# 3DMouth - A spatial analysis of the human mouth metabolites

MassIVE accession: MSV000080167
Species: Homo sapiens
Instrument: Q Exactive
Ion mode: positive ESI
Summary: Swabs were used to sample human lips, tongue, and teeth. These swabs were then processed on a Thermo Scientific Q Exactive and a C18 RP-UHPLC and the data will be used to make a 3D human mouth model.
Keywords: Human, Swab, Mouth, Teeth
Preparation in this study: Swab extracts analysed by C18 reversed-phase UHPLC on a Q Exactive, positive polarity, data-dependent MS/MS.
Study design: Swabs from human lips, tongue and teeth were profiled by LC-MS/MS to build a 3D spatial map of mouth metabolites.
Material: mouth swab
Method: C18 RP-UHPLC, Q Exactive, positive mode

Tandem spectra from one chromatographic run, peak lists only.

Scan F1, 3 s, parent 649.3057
Mass|rel. int. (%)
91.8756|4
111.0452|8
155.0724|100
156.0754|6
173.0813|37
192.8402|5
217.1101|26
261.1372|6
537.8746|6

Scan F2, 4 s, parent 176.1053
Mass|rel. int. (%)
82.0531|64
88.0220|41
88.9130|4
93.0461|9
94.0540|22
95.0565|6
95.0618|20
108.0696|11
120.0567|6
134.0729|49
135.0807|87
136.0851|5
161.0842|7
163.1130|6
169.0359|7
176.1055|100

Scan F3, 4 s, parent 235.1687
Mass|rel. int. (%)
88.0225|28
179.1095|100
193.0987|25

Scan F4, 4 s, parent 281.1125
Mass|rel. int. (%)
89.0612|30
107.0718|31
150.0280|7
175.0526|16
193.0981|29
219.0763|100
220.0824|15
237.0916|31

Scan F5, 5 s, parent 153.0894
Mass|rel. int. (%)
81.0712|2
82.0540|3
83.0610|4
84.0696|2
94.0531|4
110.0715|100
111.0456|4
111.0809|11
124.0886|5
126.0440|10
153.0904|6

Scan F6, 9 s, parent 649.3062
Mass|rel. int. (%)
83.0503|5
111.0452|9
132.8291|4
155.0703|100
156.0758|6
173.0833|18
217.1106|20
310.2656|5
427.1991|5
479.8654|4
510.0624|5
605.2947|5
620.6290|5

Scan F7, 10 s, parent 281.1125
Mass|rel. int. (%)
84.9609|7
87.0454|4
89.0611|34
95.0864|5
95.9956|5
107.0719|40
149.0722|4
175.0524|7
193.0994|17
208.8860|9
218.9357|4
219.0761|100
220.0817|10
226.8973|5
231.9031|33
236.8793|5
237.0869|54
238.0917|6
241.8852|5
253.8836|5
259.8983|17

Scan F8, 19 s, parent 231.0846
Mass|rel. int. (%)
84.9602|69
97.0298|8
102.9706|16
130.0879|9
142.0196|7
158.0124|10
158.9299|9
158.9987|7
160.0303|8
173.0980|10
174.1125|43
176.9412|16
186.0102|8
191.0416|17
192.9133|8
194.9517|9
200.0470|15
203.0344|13
204.0179|22
204.9334|15
208.9151|7
208.9587|16
210.9221|11
215.0850|12
221.0481|8
222.0280|11
222.9472|10
231.0884|100

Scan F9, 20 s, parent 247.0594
Mass|rel. int. (%)
84.0457|10
84.9602|100
86.0978|17
102.9706|20
114.0916|33
115.0879|9
115.0963|17
116.0721|9
118.0880|12
124.0886|35
168.0019|12
172.9523|14
177.0096|13
192.9107|13
204.0178|12
204.9341|10
210.9243|8
214.9152|13
219.0207|12
224.8968|13
224.9356|21
224.9676|9
228.9825|9
232.9319|16
237.0319|16
237.9118|10
242.9065|42
247.0591|40

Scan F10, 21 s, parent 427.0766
Mass|rel. int. (%)
84.9608|3
98.9769|9
116.9874|6
143.0032|6
158.9965|11
161.0131|3
170.9988|13
177.0097|11
182.9978|4
189.0070|13
201.0072|21
219.0174|24
232.9317|8
237.0312|9
243.0175|24
250.9422|7
261.0279|55
262.0339|3
279.0095|5
279.0384|100
280.0428|13
297.0493|20
298.0554|2
307.0334|26
321.0488|42
322.0584|7
367.0576|3
427.0767|11

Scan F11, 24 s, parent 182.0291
Mass|rel. int. (%)
90.9481|4
113.9638|49
116.9663|14
123.0442|3
130.9818|17
131.9536|2
131.9741|28
136.0756|9
141.9584|9
144.9973|14
156.9973|7
158.0167|4
159.0129|100
159.9690|15
160.0134|11
161.0089|4
165.0541|4
175.0077|2

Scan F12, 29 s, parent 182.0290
Mass|rel. int. (%)
80.9455|2
90.9481|8
113.9639|90
116.9663|16
119.0494|2
122.0602|2
123.0442|4
123.0917|3
130.9818|21
131.9539|2
131.9742|51
136.0756|10
141.9585|18
144.9973|14
147.0441|2
155.9742|2
156.9972|7
158.0166|4
158.9780|3
159.0130|100
159.9690|25
160.0134|12
161.0091|4
165.0543|3
175.0077|2
176.9808|3

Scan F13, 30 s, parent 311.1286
Mass|rel. int. (%)
84.0454|2
91.0561|1
110.0725|3
136.0774|2
205.0395|38
206.0458|2
207.0376|13
243.8843|1
311.1288|100

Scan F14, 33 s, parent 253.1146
Mass|rel. int. (%)
83.0871|2
84.9608|5
87.0454|2
89.0612|12
102.9715|3
103.0769|12
109.1028|3
110.0724|2
149.0711|23
169.9357|2
183.9135|5
191.0832|3
192.0767|26
193.0995|10
195.1402|4
197.1190|5
201.9238|3
208.1109|2
209.1064|21
210.1390|4
211.1470|3
213.9225|33
219.1159|5
219.9339|3
231.9365|9
236.9420|5
248.9238|3
253.1158|100

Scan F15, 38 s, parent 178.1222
Mass|rel. int. (%)
88.0230|4
91.0557|14
114.9722|1
119.0493|45
120.0540|4
121.0662|3
123.0925|1
128.9520|1
128.9881|7
130.9831|1
132.9603|2
135.0318|7
135.0570|14
135.0923|2
137.1090|1
137.9652|1
138.0920|1
149.0726|3
154.9417|5
155.9746|12
156.9835|6
157.0189|2
161.0365|3
161.0732|7
163.0864|8
172.9525|24
174.9848|39
178.1250|100

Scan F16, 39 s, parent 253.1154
Mass|rel. int. (%)
87.0452|2
89.0612|11
103.0401|4
103.0769|8
107.0710|4
149.0708|29
175.0517|5
192.0766|97
193.0819|4
193.0999|12
197.1188|2
209.0847|5
209.1064|55
210.1385|2
213.9258|19
231.9371|7
253.1155|100

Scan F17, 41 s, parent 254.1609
Mass|rel. int. (%)
84.9611|7
89.0611|14
97.1025|2
103.0764|2
107.0717|8
133.0874|6
149.0709|50
150.0754|2
175.0518|5
183.9139|5
192.0766|100
193.0655|2
193.0823|12
193.1001|17
195.1399|3
209.1032|58
210.1090|8
210.1393|5
213.9226|21
231.9373|6
232.9317|7
239.1515|3
250.9430|6

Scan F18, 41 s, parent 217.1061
Mass|rel. int. (%)
83.0507|13
85.0658|3
87.0457|4
89.0613|9
100.1138|12
101.0615|13
101.1172|9
111.0459|44
112.0489|2
114.0933|4
117.1117|2
127.0769|2
129.0566|21
155.0727|77
156.0763|7
172.9553|6
173.0837|69
174.0870|7
189.0465|10
190.9552|2
191.0623|14
194.9468|46
195.9465|4
199.0999|10
200.0459|5
209.0733|5
212.9570|5
217.1098|100

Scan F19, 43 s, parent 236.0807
Mass|rel. int. (%)
84.9612|5
88.0404|3
88.0762|61
111.0452|3
149.0729|16
151.0882|3
155.0724|8
163.0299|5
169.9330|14
177.0564|2
183.9121|20
185.9301|6
201.9225|25
203.9413|22
213.9225|100
214.0872|4
214.9259|8
219.9336|9
231.9327|18
236.0844|14

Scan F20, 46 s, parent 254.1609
Mass|rel. int. (%)
84.9607|3
89.0612|4
133.0878|4
149.0710|9
175.0525|4
192.0766|100
193.0825|12
193.0973|2
195.1397|3
209.1031|61
210.1096|7
213.9259|14
231.9371|5
232.9312|4
239.1522|4

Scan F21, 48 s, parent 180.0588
Mass|rel. int. (%)
84.9609|2
88.9537|2
111.9699|27
116.9677|14
121.0664|5
123.0429|3
128.9866|6
129.9803|13
129.9878|6
130.9820|44
135.0818|2
139.1247|5
139.9653|5
139.9840|8
140.1083|3
140.9676|2
147.0807|1
156.9834|4
157.9506|4
157.9756|5
157.9836|5
158.9767|43
159.0150|4
165.0378|5
174.9848|37
175.9859|2
176.9806|17
180.0588|100

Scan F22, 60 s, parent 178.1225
Mass|rel. int. (%)
84.9609|1
88.0230|4
91.0556|12
113.9648|1
119.0494|44
120.0541|5
121.0662|3
123.0933|3
128.9882|3
135.0567|1
137.9652|1
149.0712|5
149.0906|1
149.1095|4
154.9436|4
155.9768|8
156.9834|3
172.9524|13
174.9849|32
175.0882|1
178.1252|100

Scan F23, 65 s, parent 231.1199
Mass|rel. int. (%)
77.9631|1
84.9602|6
102.9717|1
171.0679|3
174.1294|1
176.9396|1
178.9508|1
192.9130|2
194.9452|1
204.9368|1
208.9588|10
209.9619|1
210.9214|3
212.9539|1
213.9260|1
214.0618|3
226.9698|2
231.1238|100

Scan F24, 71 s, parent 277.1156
Mass|rel. int. (%)
84.9607|11
88.0761|100
149.0255|42
155.1683|6
192.0793|22
197.8926|11
199.9256|6
206.9055|6
213.9226|50
215.9040|10
235.1727|6
237.9114|10
253.8841|27
254.8893|8
254.9152|33
255.8771|7
267.8865|24
272.9237|23
273.9267|8

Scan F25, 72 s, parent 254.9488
Mass|rel. int. (%)
82.0042|2
84.9610|12
89.0612|21
89.0970|2
107.0706|17
109.1026|3
124.9073|2
149.0709|100
150.0761|5
156.9616|3
159.0737|2
176.9399|3
183.9141|4
193.0974|35
195.1403|4
200.9193|4
201.9250|6
204.9359|4
213.9259|44
214.9259|4
218.9297|4
222.9451|2
228.9159|3
231.9371|12
232.9061|3
232.9321|5
237.9123|3
250.9408|4

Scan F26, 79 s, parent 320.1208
Mass|rel. int. (%)
84.9612|100

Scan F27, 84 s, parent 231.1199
Mass|rel. int. (%)
84.9603|11
102.9714|2
164.9183|1
164.9848|2
171.0675|6
174.1296|2
192.9138|9
204.9349|2
208.9608|13
210.9246|6
212.9534|2
222.9075|1
222.9455|1
226.9690|2
231.1236|100

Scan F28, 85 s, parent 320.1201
Mass|rel. int. (%)
84.9610|100
303.9031|76
314.8763|78

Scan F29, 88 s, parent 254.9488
Mass|rel. int. (%)
81.0707|4
84.9610|13
89.0563|3
89.0611|17
102.9714|5
107.0713|7
149.0710|100
150.0757|6
167.0825|4
176.9388|5
183.9140|4
193.0973|32
194.1027|5
195.1398|6
200.9207|8
201.9249|4
203.9412|4
204.9344|5
213.9228|48
214.9268|5
218.9326|6
231.9365|20
232.9097|4
232.9317|18
250.9413|16

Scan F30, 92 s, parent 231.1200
Mass|rel. int. (%)
84.9604|20
102.9713|3
120.9823|3
134.9250|3
152.0356|2
171.0674|4
171.1657|3
174.1295|5
192.9103|21
204.9358|5
208.9569|22
210.9244|16
212.9536|8
222.9449|3
231.1235|100

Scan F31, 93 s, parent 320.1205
Mass|rel. int. (%)
86.0702|55
129.0541|62
232.0713|100
237.9243|68
303.0982|78
303.1454|73

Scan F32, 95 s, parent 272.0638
Mass|rel. int. (%)
81.0707|3
84.9610|18
116.8511|3
119.1223|3
123.0934|100
124.0763|4
124.0966|12
150.1048|5
156.1769|20
168.0067|3
174.9021|4
192.9134|15
201.8811|3
210.9237|7
220.9082|7
232.9306|4
234.9919|4
238.9185|7
248.9025|5
250.9002|3
256.1485|5
266.9144|7
272.0638|68

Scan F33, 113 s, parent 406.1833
Mass|rel. int. (%)
155.0608|3
155.0721|12
173.0833|3
284.1034|4
319.1161|33
389.1880|10
406.1841|100

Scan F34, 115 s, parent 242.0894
Mass|rel. int. (%)
84.9612|21
86.0976|30
95.0868|30
98.0447|17
102.0928|100
123.1186|44
125.1090|40
151.0880|31
155.9769|26
175.0096|18
194.9461|19
195.9470|36
211.0905|21

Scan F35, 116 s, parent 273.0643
Mass|rel. int. (%)
81.0709|2
84.9606|3
100.0766|3
100.9925|8
115.0398|2
119.0018|19
123.1170|9
125.1090|8
126.0914|20
137.0139|11
145.0190|7
149.0723|3
156.1398|3
163.0276|100
164.0325|4
181.0382|30
188.0794|21
214.0586|34
231.0849|14
232.9311|4
255.0567|3
256.1476|5
257.0642|21
273.0643|93

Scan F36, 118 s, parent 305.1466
Mass|rel. int. (%)
86.9070|40
96.8919|41
144.8749|39
145.0744|100
177.9134|40
215.9051|39
233.0715|42
253.8855|44
263.9071|42
273.1351|53

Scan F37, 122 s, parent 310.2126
Mass|rel. int. (%)
83.0870|13
87.0453|3
88.0405|2
88.0772|8
89.0602|46
101.0611|3
103.0401|4
103.0768|7
123.0940|2
133.0877|23
149.0726|8
167.0814|61
175.0876|6
177.1139|4
193.0980|5
219.1126|26
220.1198|3
237.1010|7
237.1231|100
238.1307|17
247.1011|2
249.1632|4
282.0819|2
283.1779|3
288.9310|4
310.2118|52

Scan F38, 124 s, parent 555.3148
Mass|rel. int. (%)
145.0755|13
189.0661|6
289.1074|3
289.1518|100
290.1548|17

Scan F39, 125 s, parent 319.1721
Mass|rel. int. (%)
303.0944|1
319.1723|100

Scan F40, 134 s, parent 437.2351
Mass|rel. int. (%)
437.2353|100

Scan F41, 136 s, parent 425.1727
Mass|rel. int. (%)
163.0288|4
207.0539|14
221.0730|6
233.0696|15
247.0874|4
251.0804|14
265.0970|3
277.0944|9
291.1163|5
335.1371|15
379.1633|100
380.1752|18

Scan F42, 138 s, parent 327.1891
Mass|rel. int. (%)
89.0611|13
101.0601|26
103.0769|18
117.0926|13
130.0665|3
133.0871|4
135.1028|3
137.1081|3
147.1028|5
149.0710|20
149.1093|11
151.0876|3
167.0838|10
167.1192|3
175.0532|3
175.0865|27
192.0793|13
193.1001|100
194.1030|10
207.1160|9
210.0905|10
211.1075|79
212.1138|10
250.1225|18
251.1396|37
252.1461|9
263.9090|3
301.0106|10

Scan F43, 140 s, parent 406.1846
Mass|rel. int. (%)
155.0717|2
163.0294|2
251.0799|15
255.0569|1
273.0690|5
284.1051|5
317.0934|1
319.0818|2
319.1164|49
320.1203|11
337.8488|1
361.1170|12
389.1861|4
406.1845|100

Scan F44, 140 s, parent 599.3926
Mass|rel. int. (%)
79.9706|3
81.0711|3
84.0822|15
102.0917|100
123.1101|3
123.1182|17
128.1079|5
159.0665|4
163.9266|3
184.1720|6
202.1099|11
216.1231|31
238.8763|3
291.9174|3
298.2041|7
302.1987|4
310.9751|3
327.9328|3
385.2751|12
470.9171|3
559.0880|3
599.3901|72

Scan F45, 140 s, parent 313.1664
Mass|rel. int. (%)
86.0613|8
89.0611|17
103.0757|30
106.0658|2
108.0694|2
123.0917|100
123.1180|3
124.0966|6
133.0875|11
147.1030|6
149.0610|5
149.0728|11
151.0878|2
165.1039|10
165.1142|7
168.1404|6
185.1254|13
193.0999|12
202.1104|8
253.0567|2
271.0491|4
297.1909|11
313.1695|6

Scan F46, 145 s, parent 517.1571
Mass|rel. int. (%)
229.0382|2
273.0642|3
301.0591|100
302.0624|15
319.0695|37
320.0728|6

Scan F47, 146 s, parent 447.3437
Mass|rel. int. (%)
89.0612|8
103.0768|9
104.0805|2
133.0875|4
147.1029|2
151.0882|2
187.0106|2
268.7310|2
273.0684|3
301.0590|100
302.0635|15
303.0644|3
319.0699|35
320.0777|4

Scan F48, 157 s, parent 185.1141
Mass|rel. int. (%)
79.0217|11
84.9601|20
88.0229|19
90.9491|33
93.0370|13
100.0770|10
105.9362|36
106.0665|7
108.9596|7
113.9638|15
116.9735|8
117.9811|9
118.9442|9
123.0932|24
123.9454|58
125.9628|10
128.9523|37
131.9758|10
135.9453|23
136.9549|17
146.9612|41
149.0729|16
153.9558|19
155.0719|9
163.1171|26
163.9400|73
181.9506|62
185.1146|100

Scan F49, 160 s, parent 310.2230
Mass|rel. int. (%)
75.1003|6
100.0771|12
248.1389|12
249.1432|2
265.1264|3
265.1392|5
265.1656|100
266.1687|20

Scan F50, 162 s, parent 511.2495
Mass|rel. int. (%)
392.1342|1
511.2509|100

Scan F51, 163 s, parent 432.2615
Mass|rel. int. (%)
83.0496|7
95.0162|5
103.0756|82
104.0790|5
109.0317|3
111.0442|15
113.0599|2
121.0316|3
127.0753|4
129.0547|5
135.0470|9
147.0470|15
147.1014|22
148.1048|2
155.0701|100
156.0734|6
165.0578|3
173.0807|21
179.0733|8
191.0732|10
217.1067|16
235.0990|4
261.1329|2
345.1548|2
389.1799|8
397.2248|3
